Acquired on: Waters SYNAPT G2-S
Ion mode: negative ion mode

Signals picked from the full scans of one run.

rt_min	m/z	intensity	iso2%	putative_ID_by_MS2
0.70	195.050	6.3e4	-
0.70	154.062	2.9e3	-
0.76	179.056	1.1e5	-	C6H11O6-
0.76	300.039	5.5e3	-
0.76	260.873	4.1e3	-
0.76	117.019	3.4e3	-
0.76	101.024	2.7e3	-
0.85	191.019	7.4e5	-
0.85	111.009	4.2e5	-
0.85	167.021	2.2e5	-
0.85	173.009	5.4e4	-
0.85	129.019	5.3e4	-
0.85	254.981	1.9e4	-
0.85	147.030	7.9e3	-
0.85	175.024	6.3e3	-
0.85	216.033	4.0e3	-
0.85	133.050	3.9e3	-
0.85	142.051	2.9e3	-
0.91	216.909	4.4e4	-
0.91	286.969	1.6e4	-
0.91	194.927	5.8e3	-
0.91	190.965	4.2e3	-
0.91	218.905	4.0e3	-
0.91	243.061	3.4e3	-
0.91	209.056	3.0e3	-
0.99	405.027	2.0e4	-
0.99	310.968	1.7e4	-
0.99	381.029	5.3e3	-
0.99	348.923	3.6e3	-
0.99	347.945	3.5e3	-
1.04	227.997	5.0e4	5	C8H6NO5S-
1.04	332.950	1.1e4	-
1.04	427.009	6.0e3	-
1.04	435.957	3.0e3	-
1.04	148.040	2.9e3	-
1.04	220.976	2.7e3	-
1.10	128.035	7.7e3	-
1.10	387.017	3.5e3	-
1.18	222.991	5.5e4	-
1.18	189.040	1.7e4	-
1.18	218.996	1.4e4	-	C7H7O6S-
1.18	302.051	7.6e3	-
1.18	240.050	6.4e3	-
1.18	180.066	5.4e3	-
1.18	342.042	5.1e3	-
1.18	221.066	5.0e3	-
1.18	365.134	4.4e3	-
1.18	320.062	3.0e3	-
1.18	342.940	3.0e3	-
1.18	176.981	2.8e3	-
1.24	260.023	9.9e4	-	C9H10NO6S-
1.24	282.005	2.4e4	-
1.24	214.017	2.1e4	-
1.24	147.030	6.6e3	-
1.24	191.002	6.1e3	-
1.24	263.022	5.4e3	-
1.24	117.019	5.0e3	-
1.24	301.055	4.3e3	-
1.24	190.965	4.2e3	-
1.24	379.971	3.1e3	-
1.24	418.109	2.8e3	-
1.32	192.981	2.6e4	-
1.32	225.062	6.5e3	-
1.32	168.030	2.6e3	-
1.38	328.045	8.7e3	-
1.38	188.986	5.9e3	-
1.38	205.035	4.0e3	-
1.46	324.071	2.0e4	-
1.46	188.002	1.5e4	-	C6H6NO4S-
1.46	280.027	7.7e3	-
1.46	161.045	4.5e3	-
1.46	232.028	4.0e3	-
1.46	167.035	3.6e3	-
1.51	182.045	2.9e4	-
1.51	204.981	1.8e4	-
1.51	258.007	1.6e4	7	C9H8NO6S-
1.51	180.052	1.6e4	-
1.51	138.056	1.6e4	-
1.51	197.045	1.2e4	-
1.51	142.051	7.4e3	-
1.51	144.066	6.2e3	-
1.51	137.024	3.8e3	-
1.51	202.017	3.2e3	-
1.57	319.066	4.4e4	-
1.57	230.048	1.9e4	-
1.57	215.103	1.7e4	-
1.57	341.048	5.4e3	-
1.65	181.037	3.4e5	-
1.65	138.031	1.6e4	-
1.65	383.117	1.6e4	-
1.65	191.056	7.5e3	-
1.65	300.986	4.3e3	-
1.65	205.035	4.0e3	-
1.65	219.077	3.0e3	-
1.65	137.036	2.9e3	-
1.65	382.099	2.8e3	-
1.65	164.071	2.8e3	-
1.65	234.991	2.6e3	-
1.71	310.115	4.7e3	-
1.71	315.072	3.8e3	-
1.71	246.044	3.1e3	-
1.71	355.088	3.0e3	-
1.79	165.042	3.2e5	-	C6H5N4O2-
1.79	161.987	7.9e4	-
1.79	197.068	5.1e4	-	C7H9N4O3-
1.79	264.054	1.4e4	-
1.79	108.021	8.5e3	-
1.79	197.045	7.2e3	-
1.79	389.090	5.9e3	-
1.79	291.017	5.3e3	-
1.79	270.109	4.8e3	-
1.79	359.054	3.1e3	-
1.85	394.134	1.2e4	-
1.85	301.056	1.1e4	-
1.85	245.114	9.9e3	-
1.85	220.976	8.0e3	-
1.85	329.087	7.0e3	-
1.85	368.098	6.1e3	-
1.85	128.035	5.3e3	-
1.85	147.066	4.8e3	-
1.85	162.023	4.0e3	-
1.85	173.082	3.1e3	-
1.85	161.046	2.7e3	-
1.85	309.118	2.6e3	-
1.93	206.997	5.1e5	-
1.93	195.053	4.7e5	-	C7H7N4O3-
1.93	303.072	1.2e5	-
1.93	227.997	1.2e5	-	C8H6NO5S-
1.93	274.002	5.7e4	-	4-Hydroxyhippuric acid sulfate, C9H9NO7S [M-H]-
1.93	218.997	5.6e4	-	C7H7O6S-
1.93	278.070	2.9e4	-
1.93	357.082	2.2e4	-
1.93	365.018	2.1e4	-
1.93	377.144	1.6e4	-
1.93	393.103	1.5e4	-
1.93	148.040	1.3e4	-
1.93	279.099	1.2e4	-
1.93	249.007	9.5e3	-
1.93	307.103	9.4e3	-
1.93	232.976	9.1e3	-
1.93	124.040	3.0e3	-
1.93	393.138	3.0e3	-
1.99	246.992	1.3e5	-	C8H7O7S-
1.99	324.072	1.0e5	-	C14H14NO8-
1.99	162.056	5.0e4	-
1.99	233.012	3.2e4	-
1.99	167.035	2.4e4	-
1.99	369.082	1.5e4	-
1.99	147.032	1.4e4	-
1.99	343.067	1.0e4	-
1.99	356.098	7.6e3	-
1.99	335.044	6.8e3	-
1.99	354.083	6.6e3	-
1.99	246.008	5.8e3	-
1.99	389.108	5.8e3	-
1.99	204.031	3.9e3	-
1.99	277.039	3.7e3	-
1.99	375.093	2.7e3	-
2.05	375.129	5.3e5	-
2.05	204.981	2.4e5	-
2.05	194.046	1.8e5	-
2.05	137.024	1.0e5	-
2.05	230.013	8.5e4	-	C8H8NO5S-
2.05	216.981	6.8e4	-
2.05	150.056	6.7e4	-
2.05	230.997	4.0e4	-
2.05	125.024	2.7e4	-
2.05	362.153	2.4e4	-
2.05	363.164	1.8e4	-
2.05	397.111	1.3e4	-
2.05	399.092	1.2e4	-
2.05	413.108	1.2e4	-
2.05	543.132	8.7e3	-
2.05	227.104	8.5e3	-
2.05	267.098	7.5e3	-
2.05	211.061	6.8e3	-
2.05	427.123	4.9e3	-
2.05	343.102	3.8e3	-
2.05	429.103	3.8e3	-
2.05	145.050	3.7e3	-
2.05	153.056	3.7e3	-
2.05	353.087	2.9e3	-
2.13	188.986	2.8e6	-
2.13	109.030	3.9e5	-
2.13	303.018	1.3e5	-
2.13	300.018	8.7e4	-
2.13	121.030	8.5e4	-
2.13	223.061	7.8e4	-
2.13	371.097	3.1e4	-
2.13	305.033	2.9e4	-
2.13	403.196	1.8e4	-
2.13	317.033	1.7e4	-
2.13	217.018	6.8e3	-
2.13	137.061	6.0e3	-
2.13	258.043	5.8e3	-
2.13	292.086	4.3e3	-
2.13	157.051	2.9e3	-
2.19	273.007	5.3e5	-
2.19	261.007	5.2e5	4
2.19	193.051	1.2e5	-
